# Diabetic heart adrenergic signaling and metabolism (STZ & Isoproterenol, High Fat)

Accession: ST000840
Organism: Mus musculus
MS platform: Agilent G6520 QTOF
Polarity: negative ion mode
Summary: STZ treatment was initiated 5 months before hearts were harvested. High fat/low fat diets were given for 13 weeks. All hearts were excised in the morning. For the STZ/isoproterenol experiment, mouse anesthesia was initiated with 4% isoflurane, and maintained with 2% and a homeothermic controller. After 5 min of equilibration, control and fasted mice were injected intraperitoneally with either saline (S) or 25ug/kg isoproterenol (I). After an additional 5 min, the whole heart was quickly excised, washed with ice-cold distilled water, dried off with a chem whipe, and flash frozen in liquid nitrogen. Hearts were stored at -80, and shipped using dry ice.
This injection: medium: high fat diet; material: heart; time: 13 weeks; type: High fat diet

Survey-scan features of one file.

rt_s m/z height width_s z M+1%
404 869.560 6.9e3 66 1 49
405 848.556 7.6e3 59 - -
407 868.547 8.5e3 152 - -
408 843.528 1.4e4 118 - -
409 787.487 1.1e4 52 - -
411 775.523 1.4e4 198 - -
414 774.519 3.3e4 167 - -
415 773.510 3.2e4 80 - -
416 850.555 5.7e3 90 - -
423 982.965 1.6e4 27 1 24
426 180.058 3.7e4 51 - -
428 816.529 2.7e4 91 - -
431 817.531 1.4e4 91 - -
431 643.269 5.8e3 37 1 37
433 209.999 1.2e4 18 1 7
437 818.525 2.0e4 94 1 49
437 792.511 1.5e4 73 1 46
438 883.507 1.4e4 73 1 59
441 794.509 6.7e3 70 1 38
444 619.269 1.1e5 27 1 33
447 599.301 7.4e4 22 1 30
447 207.061 5.0e3 261 1 21
451 857.493 9.0e3 70 - -
451 149.980 6.4e3 15 - -
452 182.004 4.4e4 15 1 6
458 844.536 8.1e3 119 - -
460 595.270 1.7e4 23 1 34
460 597.284 7.4e3 23 1 35
468 175.035 9.6e3 254 - -
474 571.269 5.8e3 19 1 32
474 115.071 5.4e3 14 - -
480 536.487 2.0e4 40 1 38
480 859.507 1.0e4 49 - -
480 596.506 8.6e3 41 - -
483 131.065 1.1e4 13 1 8
483 860.511 5.0e3 50 1 38
484 833.493 5.9e3 46 - -
485 572.463 3.1e4 41 - -
489 573.466 1.3e4 40 - -
489 574.462 1.2e4 41 - -
490 181.958 8.0e3 16 - -
497 242.166 1.3e4 14 1 15
497 881.543 5.0e3 33 1 59
499 417.987 1.0e4 23 1 14
500 598.480 7.9e3 28 1 47
502 286.967 5.8e3 25 1 7
510 423.082 5.6e3 15 - -
525 79.954 6.6e3 40 - -
525 1000.084 5.5e3 29 - -
526 752.058 6.5e3 34 1 73
527 499.036 1.4e5 38 - -
527 624.048 4.7e4 35 - -
527 117.050 1.3e4 12 - -
527 1187.102 5.0e3 26 2 182
528 124.002 3.3e6 39 1 4
528 501.033 2.8e4 38 - -
528 999.083 1.6e4 31 - -
528 1124.096 1.6e4 29 1 65
528 1001.079 7.5e3 31 - -
529 249.013 1.6e5 37 1 7
529 749.060 9.8e4 33 1 22
529 874.072 9.2e4 33 1 25
529 626.045 1.3e4 35 1 18
529 1186.603 7.1e3 26 - -
529 106.976 5.8e3 40 - -
530 500.038 1.9e4 38 - -
530 374.024 1.8e4 40 - -
530 625.049 8.7e3 35 - -
530 1061.590 5.8e3 27 - -
532 1044.988 1.4e4 33 - -
537 1021.064 1.2e4 41 - -
537 1023.062 5.2e3 42 1 32
538 896.053 2.6e4 44 - -
538 898.050 1.0e4 44 - -
539 1146.077 7.7e3 39 1 49
540 771.041 4.3e4 46 1 22
541 897.054 6.8e3 43 - -
543 646.029 1.3e4 46 1 20
543 118.046 9.0e3 44 - -
544 521.018 5.8e4 50 1 14
544 396.006 9.6e3 49 1 13
544 957.575 8.1e3 30 1 55
545 918.034 1.1e4 15 1 27
545 190.046 8.2e3 12 1 12
545 1043.046 7.5e3 15 1 29
546 793.023 2.2e4 14 1 21
546 668.010 6.6e3 13 1 19
547 1065.028 5.2e3 11 1 39
548 940.015 6.5e3 11 1 24
549 270.994 1.8e5 22 1 7
549 542.999 3.5e4 14 1 15
549 166.011 2.9e4 10 - -
549 815.004 1.3e4 11 1 27
550 417.987 3.8e4 14 1 12
551 564.981 2.9e4 10 1 14
551 909.525 1.4e4 39 1 55
551 836.987 8.5e3 9 1 21
551 176.032 5.9e3 12 1 17
552 711.973 1.2e4 10 1 18
552 858.967 6.6e3 9 1 22
553 586.035 7.3e3 12 1 21
554 328.952 5.0e3 14 - -
555 439.041 1.9e4 14 1 15
555 607.088 5.5e3 14 1 21
556 314.029 7.8e3 29 - -
556 475.945 5.3e3 13 1 14
557 196.021 1.2e4 12 1 9
557 151.996 7.5e3 12 - -
557 496.998 6.5e3 15 1 17
558 292.048 6.9e4 22 1 11
558 460.095 1.7e4 19 1 17
558 181.958 1.4e4 34 1 5
560 178.011 2.6e4 12 1 8
560 131.077 2.2e4 23 - -
561 350.005 1.1e4 20 1 12
562 145.056 5.6e5 25 1 6
562 174.081 1.5e4 22 - -
562 342.128 5.3e3 17 - -
562 628.145 4.9e3 18 - -
563 127.045 6.4e4 26 - -
563 128.031 2.3e4 29 - -
564 313.102 9.3e4 18 1 14
564 481.149 1.3e4 14 - -
564 518.053 7.6e3 17 - -
565 335.083 1.8e4 19 1 16
565 227.056 1.4e4 25 1 15
565 371.059 1.4e4 17 1 20
565 205.009 1.3e4 22 - -
566 167.037 7.4e4 26 1 7
566 539.108 7.5e3 15 1 25
566 429.016 5.0e3 16 1 16
567 109.036 7.9e3 27 - -
567 503.131 5.8e3 16 1 22
568 203.012 3.8e4 21 1 7
568 357.065 9.6e3 18 - -
570 393.041 5.6e3 18 - -
571 207.032 1.1e4 20 - -
571 598.479 7.6e3 52 1 42
572 224.993 8.4e3 25 1 11
573 124.992 8.7e3 9 - -
573 249.036 5.8e3 20 1 12
581 568.250 1.7e4 18 1 33
588 188.931 1.1e4 28 - -
588 122.962 8.6e3 30 - -
590 59.011 6.7e3 50 - -
591 141.010 1.6e4 53 - -
591 524.283 7.5e3 17 1 32
595 104.030 1.2e4 22 1 5
595 246.888 5.0e3 27 - -
600 176.036 7.5e3 25 - -
601 153.021 6.9e3 20 - -
603 188.997 5.0e3 24 - -
606 131.040 2.0e4 25 - -
607 113.030 5.4e3 25 - -
608 325.095 1.0e4 32 1 15
610 212.012 7.0e3 26 - -
612 154.055 5.4e4 36 1 9
621 92.923 7.0e3 30 - -
626 911.538 6.4e3 33 - -
627 283.068 6.4e3 7 - -
628 885.524 1.5e5 29 1 52
628 868.538 1.2e4 33 - -
629 268.790 8.5e3 19 - -
629 270.787 6.5e3 19 - -
630 943.481 7.8e3 30 1 53
630 395.087 6.8e3 12 1 16
631 145.044 1.2e5 10 1 6
631 887.530 2.4e4 30 1 24
631 300.028 1.2e4 9 1 12
631 869.541 6.8e3 32 1 86
631 254.024 5.8e3 7 1 12
632 127.035 6.4e3 11 - -
633 983.540 2.1e4 5 1 52
633 270.965 5.4e3 6 - -
639 188.931 7.1e3 13 - -
642 192.999 5.2e3 16 - -
644 148.978 6.5e3 17 - -
645 114.019 2.3e4 17 - -
645 111.001 8.7e3 17 - -
646 201.030 5.0e4 10 1 7
646 221.002 1.4e4 17 1 12
646 293.023 8.3e3 8 1 13
646 223.010 8.2e3 13 - -
646 108.985 8.0e3 17 1 5
646 146.976 7.4e3 14 - -
646 171.020 7.0e3 17 - -
646 922.591 6.5e3 15 1 62
647 187.034 1.2e6 18 1 7
647 186.038 2.9e5 17 - -
647 115.015 8.8e4 18 - -
647 1009.998 4.7e4 15 1 24
647 89.020 7.6e3 16 - -
649 383.101 5.1e3 19 1 22
651 181.042 7.0e3 9 1 13
654 287.048 8.5e3 6 1 12
654 122.962 5.8e3 59 - -
655 189.032 2.2e4 5 - -
655 150.016 5.8e3 9 - -
657 965.973 6.3e3 11 1 23
661 316.109 7.8e3 11 1 22
661 226.080 6.1e3 10 1 13
661 240.077 5.5e3 9 1 13
662 218.094 3.2e5 10 1 10
662 322.066 2.0e4 11 1 19
662 445.185 1.3e4 8 1 21
662 438.157 7.1e3 11 1 29
662 276.051 6.7e3 10 - -
662 549.157 5.2e3 8 1 35
663 146.075 1.9e4 11 1 8
663 254.069 5.9e3 10 1 17
663 88.036 5.8e3 10 - -
663 452.162 5.3e3 11 1 37
668 309.101 1.6e4 10 1 16
669 893.584 5.2e3 134 - -
672 150.010 8.1e3 10 1 8
673 128.029 9.2e4 10 1 7
673 892.580 9.3e3 135 - -
679 469.085 6.7e3 31 1 22
687 173.096 1.9e4 27 1 10
690 131.076 6.7e3 25 - -
691 103.035 5.0e3 11 - -
692 217.074 1.2e4 11 - -
698 147.059 1.0e4 11 1 8
709 151.019 2.3e5 14 1 7
709 108.015 1.2e4 14 1 7
709 173.000 6.6e3 12 1 9
710 225.090 1.6e4 16 1 12
733 135.024 8.6e4 10 1 5
733 279.043 9.8e3 7 1 9
739 108.897 5.3e3 113 - -
743 245.034 2.2e4 9 1 8
749 145.092 3.0e4 29 - -
751 286.050 1.3e4 9 - -
754 762.485 5.8e3 186 - -
761 834.504 8.9e3 175 - -
763 220.878 1.1e4 108 - -
764 835.507 5.1e3 183 - -
768 59.011 1.1e4 112 - -
777 236.852 1.5e4 91 - -
782 154.912 5.7e3 94 - -
797 324.082 5.5e3 11 1 18
826 167.014 2.0e4 11 1 7
834 225.944 5.8e3 10 - -
834 243.910 4.9e3 9 - -
835 169.978 4.4e4 9 1 5
835 154.005 1.7e4 10 - -
835 378.925 1.1e4 8 1 15
836 340.968 1.2e4 7 1 11
836 362.949 9.9e3 8 1 12
836 324.993 8.1e3 7 1 10
836 71.010 6.6e3 10 - -
837 132.024 3.4e5 10 1 5
837 303.012 5.3e4 8 1 11
837 114.998 2.4e4 10 1 5
837 287.039 2.0e4 8 1 11
837 114.014 8.9e3 11 - -
838 88.036 7.0e3 11 - -
840 317.028 5.1e4 9 1 12
840 301.054 1.9e4 9 1 11
840 354.983 1.7e4 9 1 12
840 339.008 1.1e4 9 1 14
840 392.940 1.1e4 7 1 12
840 376.963 1.0e4 9 1 14
844 146.039 6.5e5 11 1 6
844 128.029 8.9e4 11 - -
844 102.051 7.4e4 11 1 9
844 129.029 6.6e3 11 - -
845 331.043 8.5e4 9 1 12
845 368.998 3.4e4 10 1 13
845 315.069 2.8e4 9 1 13
845 168.020 2.3e4 14 1 7
845 353.024 2.0e4 10 1 16
845 390.979 1.7e4 10 1 14
845 375.006 5.6e3 10 1 16
846 183.994 6.0e4 14 1 6
846 406.953 1.8e4 10 1 14
848 239.958 5.9e3 15 1 7
849 257.924 6.3e3 13 - -
858 220.878 7.4e3 74 - -
858 154.914 5.0e3 13 - -
861 236.852 8.0e3 55 - -
904 124.001 5.7e3 124 - -
905 239.025 8.8e3 10 1 9
921 289.105 5.0e3 10 1 14
924 445.039 1.8e4 11 1 16
940 306.066 4.9e4 30 - -
942 344.021 6.8e3 28 - -
942 168.036 6.5e3 19 - -
944 307.068 7.4e3 29 - -
977 140.005 1.2e4 13 - -
1092 232.915 1.9e4 120 - -
1094 425.067 8.9e3 13 1 20
1097 252.045 1.1e4 9 - -
1102 318.066 1.8e4 21 - -
1104 286.901 7.3e3 110 - -
1108 112.983 7.4e3 8 - -
1110 208.926 5.1e3 131 - -
1116 224.015 4.6e4 8 1 8
1116 124.002 1.8e4 9 - -
1125 613.122 9.2e3 9 1 28
1127 203.050 6.2e3 8 - -
1129 174.034 5.6e4 8 1 15
1129 130.045 1.3e4 8 - -
1132 606.056 2.8e4 9 1 20
1135 399.087 6.4e4 9 1 16
1136 147.023 1.3e4 7 - -
1141 187.090 6.1e3 8 1 8
1141 300.038 5.0e3 10 1 12
1143 71.011 1.4e4 13 1 4
1143 119.022 7.9e3 8 - -
1144 133.008 1.6e5 13 1 5
1144 114.998 5.8e4 13 1 6
1144 275.012 3.9e4 8 1 11
1144 135.023 2.0e4 11 1 6
1144 274.016 9.8e3 8 - -
1144 314.955 7.2e3 18 1 18
1144 279.025 6.9e3 8 - -
1145 236.979 1.2e4 18 1 13
1154 582.044 6.6e3 9 1 21
1155 560.063 5.4e4 9 1 19
1158 231.016 8.3e3 9 - -
1159 138.974 1.9e4 12 1 3
1160 229.003 1.3e5 11 1 6
1160 459.016 4.7e4 7 1 12
1160 96.965 3.3e4 11 - -
1160 384.954 1.6e4 11 1 18
1160 306.979 9.7e3 10 1 12
1160 243.018 5.0e3 6 - -
1161 270.958 1.3e4 10 1 12
1161 78.955 5.5e3 12 - -
1164 401.012 1.3e4 8 1 10
1164 300.038 8.0e3 10 1 13
1165 170.999 3.9e4 9 1 6
1166 326.950 7.7e3 10 1 16
1167 784.127 5.0e4 12 1 33
1169 265.032 1.3e4 10 - -
1170 357.077 3.4e4 27 1 15
1170 289.022 1.3e4 10 - -
1172 259.012 2.9e4 11 1 7
1172 210.993 8.5e3 9 1 9
1176 382.087 8.5e4 10 1 18
1178 266.930 1.1e4 9 1 13
1179 309.090 1.3e4 10 1 16
1179 110.980 5.8e3 7 - -
1182 709.089 6.8e3 8 1 32
1184 304.051 4.9e3 10 - -
1185 323.017 3.0e4 9 1 13
1185 305.057 1.7e4 12 2 29
1185 306.064 1.3e4 15 1 14
1186 611.126 2.2e5 11 1 26
1186 633.107 2.5e4 12 1 27
1186 649.080 1.1e4 12 1 28
1189 288.938 6.8e3 7 - -
1194 172.950 9.8e3 247 - -
1195 286.902 7.0e3 12 - -
1196 232.915 2.0e4 12 - -
1206 361.062 2.2e4 12 - -
1206 368.025 2.0e4 12 1 15
1206 501.994 1.8e4 10 1 23
1206 715.079 1.4e4 9 1 27
1206 406.005 9.9e3 10 1 19
1206 383.998 9.5e3 11 - -
1206 404.001 8.6e3 11 1 16
1206 210.992 5.3e3 14 - -
1207 346.044 6.1e5 12 1 13
1207 693.098 8.8e4 8 1 26
1207 424.019 2.0e4 10 1 19
1207 708.116 6.8e3 9 1 20
1207 731.054 5.7e3 10 1 35
1208 134.041 8.6e3 12 - -
1209 558.047 5.6e3 69 1 22
1210 465.999 1.5e4 7 - -
1210 503.983 9.8e3 5 1 20
1210 481.972 5.8e3 7 1 13
1211 444.018 5.8e4 7 1 13
1211 563.970 6.4e3 7 - -
1214 112.932 3.0e4 9 - -
1216 216.919 1.5e4 35 - -
1218 176.929 1.1e4 32 - -
1218 198.910 9.8e3 38 - -
1221 78.955 5.1e3 54 - -
1223 334.867 6.7e3 30 - -
1223 194.937 5.4e3 28 - -
1225 236.894 1.7e4 42 - -
1230 174.939 1.3e4 57 - -
1235 254.904 9.2e3 43 - -
1240 314.877 9.2e3 44 - -
1241 296.861 7.9e3 44 - -
1255 234.904 1.6e4 43 - -
1256 312.880 9.5e3 27 - -
1256 294.870 6.5e3 31 - -
1259 252.914 5.7e3 39 - -
1270 306.065 5.2e3 38 1 20
1281 286.901 7.3e3 26 1 20
1284 232.915 2.2e4 25 - -
1290 509.077 5.9e3 7 1 19
1291 134.889 5.9e3 7 - -
1292 194.898 2.4e4 8 - -
1292 272.873 1.3e4 8 - -
1292 134.888 6.1e3 9 1 15
